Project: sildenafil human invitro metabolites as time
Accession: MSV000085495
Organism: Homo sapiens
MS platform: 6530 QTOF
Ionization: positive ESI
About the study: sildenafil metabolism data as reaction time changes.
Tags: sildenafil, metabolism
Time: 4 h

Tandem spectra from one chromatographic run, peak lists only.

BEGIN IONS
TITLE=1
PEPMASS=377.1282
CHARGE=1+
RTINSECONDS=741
133.0242 38
136.0506 300
148.0781 48
154.0620 40
166.0958 152
170.0394 41
199.0977 38
213.0841 42
226.0866 84
227.0915 94
228.0994 163
239.0892 64
241.0684 84
255.1136 336
256.0994 206
257.0973 98
267.1050 68
268.0933 41
269.1055 113
270.1133 78
283.1204 362
284.1258 999
285.1306 180
286.1258 48
302.0479 43
303.0576 44
312.1580 219
331.0858 73
END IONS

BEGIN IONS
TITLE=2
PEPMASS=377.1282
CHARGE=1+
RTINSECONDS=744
136.0513 344
166.0993 152
167.0961 66
171.0584 38
186.0645 55
202.0821 59
213.0783 84
225.0739 46
226.0987 75
227.0934 179
228.0988 110
229.1033 52
240.0977 41
241.1052 111
255.1207 480
256.1000 286
267.0850 44
269.1023 160
283.1163 375
284.1263 999
285.1281 149
297.1316 50
299.1107 98
303.0546 49
312.1546 249
313.1551 62
331.0871 92
332.0927 50
END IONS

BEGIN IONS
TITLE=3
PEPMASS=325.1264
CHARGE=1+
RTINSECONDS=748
101.0929 75
109.8992 52
148.9104 271
156.0656 539
156.1087 63
169.9263 176
176.8796 416
180.1037 62
182.9109 83
183.0568 199
184.9211 125
184.9382 114
187.9309 52
202.9037 999
203.9948 52
204.8941 250
209.8401 135
216.9238 83
220.0883 94
227.8588 145
251.7166 66
284.1006 63
300.1042 55
316.0617 114
END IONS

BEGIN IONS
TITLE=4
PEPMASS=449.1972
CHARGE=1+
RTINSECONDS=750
166.0958 59
225.0730 22
226.0857 25
227.0904 27
241.0731 20
253.0784 30
254.0790 132
255.1189 106
256.1058 54
267.1155 33
269.1348 31
278.1110 26
282.1118 62
283.1184 999
284.1230 265
285.1296 73
296.1283 24
297.1330 26
299.1139 139
300.1150 23
311.1501 181
312.1562 188
313.1627 70
331.0864 58
332.0913 26
360.1215 21
364.1057 31
392.1382 28
END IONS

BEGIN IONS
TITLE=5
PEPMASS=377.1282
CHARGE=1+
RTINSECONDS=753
136.0511 261
166.0976 200
212.0752 32
213.0802 57
214.0854 29
226.0873 68
227.0913 167
228.1000 122
229.1016 33
239.0979 42
240.1057 85
241.0983 99
251.0852 32
254.0823 53
255.1149 343
256.1057 244
257.0998 38
268.1018 35
269.1058 141
270.1104 30
283.1181 404
284.1266 999
285.1291 237
286.1307 41
303.0568 52
312.1584 222
313.1632 73
331.0871 152
END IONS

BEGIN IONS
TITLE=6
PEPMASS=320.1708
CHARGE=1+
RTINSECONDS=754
100.0458 999
100.0734 340
101.0470 355
103.8648 93
105.0726 178
121.0180 107
122.1023 141
125.0643 123
133.0569 75
136.9447 185
149.9931 355
155.0278 50
164.8235 213
171.0668 183
176.1274 51
176.8618 57
180.0960 64
182.9144 50
188.9269 95
198.8888 288
202.9069 866
203.1141 73
209.0787 107
238.9564 57
240.8574 67
280.0105 405
310.0358 143
313.9631 157
END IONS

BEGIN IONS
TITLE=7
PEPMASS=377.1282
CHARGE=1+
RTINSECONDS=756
136.0492 256
137.0576 46
166.0965 248
213.0808 67
214.0764 34
225.0782 56
226.0882 99
227.0960 134
228.0975 97
239.0981 31
240.1042 46
241.0883 124
254.0855 36
255.1174 483
256.0994 352
257.0977 63
268.1050 33
269.1041 167
270.1016 30
283.1188 404
284.1259 999
285.1316 230
299.1152 35
303.0521 59
312.1572 291
313.1629 45
331.0865 190
332.0878 31
END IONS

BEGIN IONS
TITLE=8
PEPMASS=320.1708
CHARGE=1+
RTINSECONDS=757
100.0473 999
108.0421 131
111.0765 146
111.1221 25
121.0298 36
128.8613 24
154.0806 34
156.8983 52
157.1769 36
167.0027 202
178.9980 64
181.1028 170
195.9711 48
202.9068 186
205.1657 28
206.0111 28
222.8582 91
229.0745 95
232.0293 99
255.1220 162
267.8695 67
276.8150 55
308.9662 63
END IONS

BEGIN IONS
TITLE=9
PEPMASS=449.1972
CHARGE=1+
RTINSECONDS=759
166.0974 46
213.0762 20
226.0836 31
227.0921 26
253.0725 22
254.0805 138
255.1212 108
256.0998 51
267.1090 25
269.1344 36
278.1140 25
282.1137 70
283.1189 999
284.1233 256
285.1316 62
296.1270 29
299.1142 119
300.1180 23
311.1507 142
312.1580 162
313.1608 70
331.0860 71
332.0901 24
361.1292 20
364.1075 35
392.1408 20
END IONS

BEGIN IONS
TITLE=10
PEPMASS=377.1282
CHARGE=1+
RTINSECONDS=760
122.0346 33
136.0506 290
137.0563 52
166.0972 181
167.0951 37
185.0717 40
213.0739 52
225.0793 36
226.0875 105
227.0920 195
228.0997 124
240.0963 39
241.0966 117
255.1169 483
256.0998 332
257.0990 57
268.0973 43
269.1067 161
283.1183 422
284.1255 999
285.1291 218
286.1313 38
299.1106 42
303.0476 57
312.1574 251
313.1597 72
331.0865 103
332.0896 33
END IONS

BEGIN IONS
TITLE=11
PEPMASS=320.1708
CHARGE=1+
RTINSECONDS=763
100.0477 999
100.1049 83
100.9271 28
107.9951 171
108.0786 187
109.1011 76
110.0841 86
113.0530 28
113.0774 21
125.0604 201
133.0932 25
145.0134 90
150.8114 25
164.9449 55
166.9973 22
182.9260 34
188.9288 24
196.9687 185
202.9135 290
220.9196 246
237.2221 35
242.8748 38
273.3426 25
279.9670 27
294.3422 21
296.0831 21
307.3810 21
END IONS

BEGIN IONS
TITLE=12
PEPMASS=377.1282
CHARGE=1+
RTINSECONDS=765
136.0505 286
137.0568 93
166.0979 181
186.0721 40
213.0789 87
225.0753 63
226.0851 83
227.0930 189
228.0998 163
239.0958 57
240.0981 68
241.0812 107
254.0814 60
255.1163 430
256.0999 293
257.1057 46
266.0949 46
269.1050 138
283.1190 339
284.1273 999
285.1298 207
286.1335 47
299.1129 47
303.0552 42
312.1573 276
313.1625 78
331.0852 129
332.0916 40
END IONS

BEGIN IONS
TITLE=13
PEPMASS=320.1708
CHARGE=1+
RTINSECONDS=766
100.0500 999
101.0041 42
101.0329 69
103.9527 212
103.9804 65
107.9219 60
113.0625 85
122.9485 141
125.0602 321
131.9461 77
132.9100 90
151.8919 81
159.0370 117
162.1739 38
186.9543 77
195.0849 50
202.9048 413
202.9561 55
203.0360 101
203.0707 55
215.8619 364
217.1736 81
220.9143 82
220.9642 33
231.8671 60
246.8940 177
283.9582 35
END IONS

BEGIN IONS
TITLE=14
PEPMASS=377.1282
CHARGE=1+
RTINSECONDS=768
136.0511 288
137.0563 57
166.0988 163
166.9780 68
183.0524 37
212.0811 44
213.0824 90
217.1106 46
225.0755 45
226.0910 76
227.0902 125
228.0983 145
229.1099 35
240.1003 64
241.0904 104
254.0799 40
255.1152 319
256.1000 299
257.1024 60
269.1042 114
283.1175 395
284.1265 999
285.1297 249
299.1123 43
303.0510 72
312.1559 331
313.1565 67
331.0855 158
END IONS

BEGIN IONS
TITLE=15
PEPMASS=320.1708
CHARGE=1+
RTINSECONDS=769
100.0142 56
100.0472 999
112.9665 104
125.0571 205
132.1033 27
132.9397 77
133.0583 164
144.0001 41
158.0973 159
159.8290 27
160.9028 41
183.1821 41
184.8994 152
191.1053 87
202.9065 466
206.0759 66
214.8615 46
215.1540 36
220.9121 108
228.8969 122
257.1465 61
258.8717 84
260.7864 31
267.2214 27
290.7637 131
290.8244 36
305.1376 43
END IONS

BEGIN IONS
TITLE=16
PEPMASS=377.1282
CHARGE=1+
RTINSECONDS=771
122.0346 48
136.0497 340
137.0534 100
166.0965 181
199.0585 42
213.0826 69
225.0853 68
226.0844 144
227.0922 165
228.1004 133
238.0923 49
240.0938 50
241.0974 135
255.1100 528
256.1050 214
257.0978 63
268.0948 65
269.1024 119
283.1201 300
284.1257 999
285.1308 207
286.1393 79
303.0520 48
304.0533 48
312.1580 240
313.1548 49
331.0881 169
332.0836 102
END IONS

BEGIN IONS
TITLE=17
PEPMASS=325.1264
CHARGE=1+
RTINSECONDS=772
105.9506 63
132.8756 183
132.9128 53
134.9113 216
140.9464 177
140.9803 69
150.0500 147
150.0771 58
152.9001 149
157.9937 418
158.0443 80
159.8479 70
165.0685 133
184.8939 155
187.1939 40
188.9185 162
201.1351 63
202.9046 999
203.0154 40
209.8509 161
209.8927 75
217.1407 80
220.9176 542
246.8801 126
250.0889 48
284.0230 120
284.1202 91
293.0697 93
END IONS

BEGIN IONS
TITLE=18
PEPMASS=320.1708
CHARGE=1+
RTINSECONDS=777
100.0483 726
101.0468 238
102.0483 215
102.9444 173
103.0664 32
111.8401 37
144.0963 37
148.9836 49
155.9451 39
184.8969 55
190.9771 282
198.8857 159
202.9091 999
205.2395 43
213.8476 116
214.9296 208
230.8668 171
244.8779 43
256.8219 51
287.2261 44
END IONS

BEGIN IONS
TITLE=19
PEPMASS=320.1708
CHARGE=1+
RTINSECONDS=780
100.0470 999
100.0774 214
125.0606 307
140.9564 57
171.0598 100
175.0479 77
175.1370 22
176.8258 97
184.8960 53
200.9322 40
200.9725 22
201.9147 31
202.9109 590
217.0385 110
220.9143 68
222.0271 74
222.0644 43
232.0603 21
240.8328 75
257.2486 21
260.8604 92
298.2640 24
END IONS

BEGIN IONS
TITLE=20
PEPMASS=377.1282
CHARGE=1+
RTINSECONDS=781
122.0338 113
136.0482 314
137.0589 152
156.0515 70
166.0982 51
183.0735 105
186.0634 89
192.8675 57
226.0842 98
227.0915 96
228.1001 113
241.0756 73
241.1088 54
252.0769 48
255.1131 314
256.1087 214
257.0995 137
269.1011 135
283.1176 423
284.1235 999
285.1307 290
286.1362 47
296.1281 53
302.0459 57
312.1553 359
316.0613 64
331.0839 118
332.0875 49
END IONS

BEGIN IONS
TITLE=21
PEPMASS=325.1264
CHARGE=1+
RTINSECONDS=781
103.9726 64
114.9165 82
114.9673 242
118.9171 360
131.0586 64
147.0778 164
168.8785 459
168.9719 100
177.0623 396
177.2266 45
178.0764 46
178.8997 161
181.0607 302
182.9110 46
192.1823 74
195.0405 310
202.9082 999
205.2314 45
205.2476 45
207.0230 65
214.8672 159
219.1800 261
247.3020 54
300.9691 45
303.1481 46
END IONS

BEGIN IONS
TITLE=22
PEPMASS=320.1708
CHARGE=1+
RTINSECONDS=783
100.0487 999
100.9530 84
108.8886 35
111.8897 180
120.9305 101
122.0730 125
122.9594 141
125.0587 558
132.9494 83
136.0742 168
140.8575 43
140.9684 47
154.0429 535
154.0991 44
154.1455 39
154.1971 33
182.9115 190
189.2385 65
190.8384 77
202.9033 741
214.8566 381
258.8609 56
274.1560 49
295.0396 33
312.8337 93
END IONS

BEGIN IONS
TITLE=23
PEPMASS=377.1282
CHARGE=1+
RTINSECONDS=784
123.0857 80
136.0504 308
148.0582 123
166.0921 94
166.9788 127
185.0674 92
212.0639 73
213.0735 124
224.0796 74
225.0688 86
226.0786 160
227.0886 250
229.1008 104
237.0517 104
239.0944 80
240.1017 80
241.0718 127
254.0823 71
255.1181 432
256.1029 271
283.1201 377
284.1242 999
285.1267 187
286.1284 95
297.1377 139
303.0479 181
312.1564 260
331.0874 159
END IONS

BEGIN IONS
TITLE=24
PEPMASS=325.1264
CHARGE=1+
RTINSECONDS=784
104.9499 94
116.9387 102
116.9568 110
121.8314 55
126.9084 205
156.8902 94
168.9061 179
180.8894 342
199.1145 565
202.9047 999
212.1946 39
220.9144 591
222.2685 109
222.9053 135
222.9584 39
228.8665 132
234.1153 74
239.2397 54
245.8727 217
248.1922 55
269.1405 290
280.8710 136
285.8210 47
311.8814 47
END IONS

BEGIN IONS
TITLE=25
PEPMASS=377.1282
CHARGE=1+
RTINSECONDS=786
125.0041 81
129.0353 159
136.0510 541
137.0556 88
166.0995 200
167.0986 83
186.0594 132
200.8805 106
226.9336 168
227.0932 356
228.0988 112
233.1303 102
236.8684 119
240.0892 97
241.0904 256
255.1066 465
256.0958 201
256.1271 201
269.0977 233
283.1211 594
284.1249 999
285.1294 312
299.1111 128
303.0519 122
304.0951 86
312.1555 339
313.1797 280
331.0844 430
END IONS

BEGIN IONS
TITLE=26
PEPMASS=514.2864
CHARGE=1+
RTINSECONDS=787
100.0496 531
115.0472 154
127.8946 66
172.1799 66
215.0431 66
238.1894 81
238.9457 70
240.0632 999
255.0589 56
292.7942 388
293.7991 169
293.8627 244
302.8640 73
303.8225 158
303.9246 101
309.9434 66
337.0630 85
341.7296 57
352.1467 121
352.8454 77
377.2302 56
406.6958 57
409.0685 159
462.8487 66
467.4541 134
484.3244 110
491.7984 55
END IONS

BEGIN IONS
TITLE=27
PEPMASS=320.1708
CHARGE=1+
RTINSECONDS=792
100.0462 999
100.1343 32
101.0487 568
125.1564 22
127.0604 73
129.9420 23
138.9567 44
140.9532 82
156.8877 169
180.8933 41
182.9980 22
184.8932 187
184.9614 24
192.0191 56
202.9061 225
202.9497 32
203.0883 23
220.9213 113
END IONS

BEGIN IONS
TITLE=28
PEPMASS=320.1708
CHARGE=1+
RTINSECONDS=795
100.0506 999
100.0944 80
100.1172 34
101.0439 167
101.0690 96
102.0380 28
104.9864 27
117.9387 38
118.8606 23
120.0682 34
124.9979 50
132.1241 23
136.8574 35
145.0243 161
151.1837 27
172.8660 52
172.9271 189
178.9043 87
182.9114 38
185.0287 40
198.0949 61
216.9102 59
221.9435 149
244.0622 65
256.8293 72
267.3259 31
308.9055 27
END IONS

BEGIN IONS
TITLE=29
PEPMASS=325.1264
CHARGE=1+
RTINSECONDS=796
112.9643 301
118.9133 154
126.8819 65
138.9581 496
140.9167 72
147.1302 57
151.9219 63
154.9057 45
164.8698 76
164.9433 329
166.8984 180
178.8783 168
181.1653 71
193.1080 97
194.8757 317
194.9352 47
196.9151 65
202.9107 999
202.9878 81
204.0357 53
220.9184 599
227.8717 173
232.8640 97
253.2425 54
258.0685 321
270.0564 53
306.1255 62
307.9812 70
END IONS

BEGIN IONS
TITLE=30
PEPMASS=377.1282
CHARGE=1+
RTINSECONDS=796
120.0401 129
136.0494 212
136.9357 117
151.0727 119
166.0948 211
184.0521 173
196.0773 110
199.0773 170
200.0779 161
213.0913 100
224.0739 119
226.0833 141
227.0779 276
241.0697 121
247.8795 140
255.1025 237
255.1710 182
256.0904 397
257.0892 135
269.1100 91
283.1208 393
284.1260 999
297.1209 121
299.1096 117
312.1557 228
313.1605 116
332.1573 166
341.1138 108
END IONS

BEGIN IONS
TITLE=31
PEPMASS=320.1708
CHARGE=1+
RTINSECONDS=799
100.0447 999
101.0536 219
102.0780 74
106.8451 117
120.0820 271
120.1562 66
124.9563 151
127.0544 95
130.8948 53
134.9687 95
136.8760 45
149.0771 160
156.9233 249
158.9467 532
159.0977 44
168.9091 234
172.0674 59
178.8955 262
178.9513 44
182.0062 44
184.9008 286
193.1818 41
202.9075 919
202.9769 84
211.0371 52
266.8649 52
269.2199 60
289.8535 127
END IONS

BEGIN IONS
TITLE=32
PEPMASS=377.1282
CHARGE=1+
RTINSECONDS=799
121.0246 192
122.9767 154
129.0889 118
136.0529 975
136.9198 309
137.0571 192
149.0483 251
155.0559 129
166.1010 228
169.0663 139
185.1114 234
240.0550 350
240.8903 320
241.0705 119
241.1213 160
254.1003 227
255.1205 999
256.1075 489
274.8418 198
275.0934 191
282.1031 235
283.1156 876
284.1223 860
285.1281 329
297.1266 136
303.0531 317
312.1479 253
332.1846 124
END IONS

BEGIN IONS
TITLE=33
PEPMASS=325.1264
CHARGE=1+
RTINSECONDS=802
100.0402 109
112.1157 73
113.0481 58
114.9121 59
118.9211 468
122.9646 105
123.9951 58
128.9407 434
131.0805 192
136.0599 566
136.1251 75
160.9381 51
162.9293 390
166.8880 57
188.9426 60
202.9047 999
202.9820 58
211.8830 142
214.8482 145
217.0840 57
225.0717 111
231.8336 86
248.0864 135
261.0645 450
261.1745 87
276.3010 77
304.1356 58
315.1140 69
END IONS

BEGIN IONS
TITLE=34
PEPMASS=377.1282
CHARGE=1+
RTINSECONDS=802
108.0533 156
135.0406 212
150.0659 211
159.0589 275
166.0971 211
172.9270 303
185.0676 471
193.0565 202
200.0673 333
210.0696 248
215.1279 124
226.0800 269
227.0726 181
240.0446 151
240.8494 207
241.0693 177
251.0826 205
253.1030 256
255.1099 269
256.0892 144
257.0979 431
268.0899 156
283.1180 677
284.1269 999
285.1259 132
299.0651 175
302.0478 233
312.1554 216
END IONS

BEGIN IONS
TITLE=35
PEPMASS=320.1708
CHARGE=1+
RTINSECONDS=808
100.0465 999
100.0942 30
105.9508 102
118.9350 121
119.9933 27
125.0570 403
139.0739 77
140.9083 95
148.0861 58
148.1791 30
184.8979 76
190.9776 50
193.8666 98
202.9033 211
214.0082 24
216.0058 27
220.9221 49
231.8069 27
246.8798 58
297.9626 21
END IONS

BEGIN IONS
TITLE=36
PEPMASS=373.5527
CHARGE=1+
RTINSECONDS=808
108.0432 114
110.0595 80
119.0312 322
134.0547 52
136.0616 999
140.9196 47
158.0221 99
159.9907 119
190.8575 65
213.1195 55
214.8669 103
225.0821 38
227.0909 153
241.0732 122
254.8532 55
255.1193 272
268.8107 47
269.1024 45
283.0492 59
283.1175 185
284.0257 42
284.1216 341
285.1294 67
299.1151 173
312.1772 36
320.0516 62
324.1097 42
331.0819 69
END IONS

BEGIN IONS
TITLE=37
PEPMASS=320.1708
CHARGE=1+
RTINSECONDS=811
100.0441 999
100.1115 29
105.0723 40
109.9601 49
118.9411 26
125.0591 344
133.1099 21
143.0274 59
144.9110 92
145.1074 43
159.9065 36
169.0315 23
172.8604 86
175.1977 23
178.8696 72
182.9027 52
183.9053 20
190.8789 52
200.9204 166
204.2484 23
220.9282 144
220.9682 34
243.0067 21
303.1555 108
END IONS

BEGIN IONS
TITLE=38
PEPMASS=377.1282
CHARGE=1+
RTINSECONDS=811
119.0469 627
136.0524 366
152.0735 312
154.8621 740
158.0771 399
161.1118 178
166.8727 204
202.9062 173
210.0787 161
213.0874 221
214.8400 177
215.0640 280
216.9027 266
226.0885 999
232.8647 206
239.0822 199
243.0924 363
255.1242 536
256.0873 408
282.0989 451
283.1186 535
284.1278 823
285.1198 249
291.8351 179
297.1067 274
299.1112 206
312.1535 553
332.0981 155
END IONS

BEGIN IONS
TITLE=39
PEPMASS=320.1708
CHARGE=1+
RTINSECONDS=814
100.0471 999
100.9949 29
101.0228 23
101.0591 30
116.8718 72
118.9170 52
129.0683 44
136.9292 45
140.9194 56
147.0681 39
159.0781 59
169.8998 55
172.9384 102
202.9037 166
END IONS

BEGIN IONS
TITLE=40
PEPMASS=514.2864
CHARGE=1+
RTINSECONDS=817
100.0464 999
100.1191 58
117.0572 77
118.0560 248
123.0459 322
126.0204 275
126.0674 39
136.0588 130
136.0935 34
161.0848 133
199.0800 172
210.1005 111
211.8023 77
212.8451 187
249.0154 28
294.9809 28
296.1439 29
301.8654 51
311.8002 50
312.1533 154
327.1156 115
367.1412 158
381.0439 275
382.8444 154
433.0896 30
475.1464 34
478.5092 60
481.9872 40
END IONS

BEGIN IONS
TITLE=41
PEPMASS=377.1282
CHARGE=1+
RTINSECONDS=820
115.0424 185
136.0535 425
141.9739 145
144.9410 73
145.0278 227
164.8704 134
166.0861 233
182.8938 179
182.9280 79
196.8664 102
213.1770 165
224.9603 129
228.8991 161
236.8533 62
239.0973 134
256.0930 84
257.8335 57
262.8906 392
262.9349 106
278.1257 178
280.8815 79
283.1227 338
284.1164 345
285.1223 287
289.8098 232
312.1579 999
331.0711 179
343.2333 56
END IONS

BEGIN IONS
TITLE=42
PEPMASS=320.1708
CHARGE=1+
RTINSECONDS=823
100.0074 58
100.0474 999
100.0954 75
100.9471 92
112.9751 57
114.9868 126
120.9542 46
121.9496 387
125.0635 254
133.9031 160
140.9587 46
144.9563 35
153.9066 144
158.9677 120
159.8931 354
168.0926 76
168.9005 104
175.8800 326
184.9122 103
188.8049 81
196.9946 67
200.9240 126
202.9057 413
203.2415 35
206.1015 36
209.2094 43
223.0549 383
243.8929 40
END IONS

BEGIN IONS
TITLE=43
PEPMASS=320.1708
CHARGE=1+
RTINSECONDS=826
100.0474 999
100.9742 59
101.0242 197
101.1163 68
104.0604 129
111.0364 37
119.0104 37
120.0755 254
120.9673 43
125.0557 283
126.0369 37
129.0786 145
138.9688 44
140.9540 280
192.9387 43
202.9053 649
202.9986 49
214.8467 179
215.8638 82
220.9117 136
235.1203 45
238.8768 49
266.1404 40
273.0846 37
309.8826 37
313.0350 37
END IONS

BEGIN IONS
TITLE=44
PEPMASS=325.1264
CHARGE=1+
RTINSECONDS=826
122.9679 117
130.0726 217
132.8292 39
153.1127 38
165.9648 37
176.8870 260
180.8669 100
184.8890 113
188.9939 106
189.8743 135
191.0679 180
196.0739 115
202.9090 999
202.9752 69
207.8723 45
214.8563 151
214.9039 100
214.9789 45
220.9191 460
230.2935 39
235.1116 493
253.2661 77
257.1846 47
273.7283 37
END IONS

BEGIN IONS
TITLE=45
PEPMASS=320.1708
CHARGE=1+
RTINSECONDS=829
100.0489 999
100.9092 44
100.9508 71
101.0594 243
112.9186 366
121.8767 120
125.0595 216
128.8693 195
133.9918 32
142.8881 275
146.1016 71
153.9742 235
168.8997 270
198.9249 113
200.9240 99
212.1696 37
213.9181 44
234.1862 38
256.8271 133
256.8765 47
260.7942 131
268.9115 32
301.6747 37
END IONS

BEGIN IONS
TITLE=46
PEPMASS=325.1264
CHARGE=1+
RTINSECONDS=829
100.9230 71
110.9942 42
127.0106 150
128.8288 51
135.9348 50
136.0718 75
138.9837 126
143.0195 50
176.9607 100
189.0007 79
189.0469 50
202.9088 613
203.9131 389
220.9154 999
221.1001 50
222.9057 93
223.0820 254
232.8514 85
258.0518 173
264.8893 116
292.2246 50
END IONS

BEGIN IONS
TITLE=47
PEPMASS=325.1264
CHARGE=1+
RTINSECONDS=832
105.0604 40
116.0502 33
119.1236 54
121.8912 98
133.1383 28
136.9320 99
145.1016 33
154.9044 84
158.8270 35
172.9326 507
184.8976 108
190.0755 45
202.0983 30
202.9109 999
203.9139 119
204.9478 44
213.0051 44
214.8603 106
215.8676 82
218.9872 77
222.8722 82
223.8840 49
262.2608 38
265.9397 44
282.8985 70
317.0077 33
END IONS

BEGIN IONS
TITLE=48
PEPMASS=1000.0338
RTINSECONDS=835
206.8092 48
222.1260 265
244.9221 64
313.1346 42
327.2354 44
359.9238 48
361.1160 74
374.3801 48
443.0446 128
499.8185 49
560.8495 999
561.0005 49
561.1486 80
590.5615 48
591.4485 99
634.9379 50
640.2446 92
681.1848 49
683.4950 77
726.2654 48
756.5386 161
769.7220 48
813.7110 137
834.9406 65
850.8984 41
862.8597 74
887.8586 58
918.1664 64
END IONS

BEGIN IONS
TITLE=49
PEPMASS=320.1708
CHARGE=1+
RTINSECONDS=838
100.0480 999
101.0533 345
111.0891 237
113.0603 123
116.9719 130
121.0635 226
126.0820 69
128.9505 68
128.9754 50
135.0186 45
135.1189 165
161.1553 82
166.9789 62
174.9478 50
174.9999 50
184.8959 138
194.1498 43
196.9690 63
198.2075 70
200.9218 268
202.9104 545
204.9066 151
216.8879 175
220.9116 266
220.9513 79
221.1094 111
221.7776 52
281.0752 71
END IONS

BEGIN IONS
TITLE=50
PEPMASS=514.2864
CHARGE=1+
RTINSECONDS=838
100.0406 352
111.0897 48
113.9436 269
117.0620 395
117.1102 51
120.0305 58
120.0973 67
153.9861 94
165.0636 709
169.1735 49
185.1652 999
198.9346 61
208.8545 243
214.0766 129
223.8865 172
239.0271 49
282.1785 182
296.0741 144
325.7419 211
332.8955 416
363.3093 57
367.1693 48
394.2309 58
414.3372 48
440.1278 106
457.1493 365
465.1573 59
END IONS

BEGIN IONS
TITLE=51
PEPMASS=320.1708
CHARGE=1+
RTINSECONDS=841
100.0482 999
101.0693 35
104.8820 21
107.0928 91
109.0260 81
130.8648 25
132.9075 77
140.9135 47
142.9394 34
155.0791 85
159.9007 67
161.8970 63
165.8251 35
166.8724 113
183.9167 36
184.8591 43
184.8915 28
202.9043 423
202.9577 28
202.9969 25
214.8617 109
230.0612 25
284.9699 42
END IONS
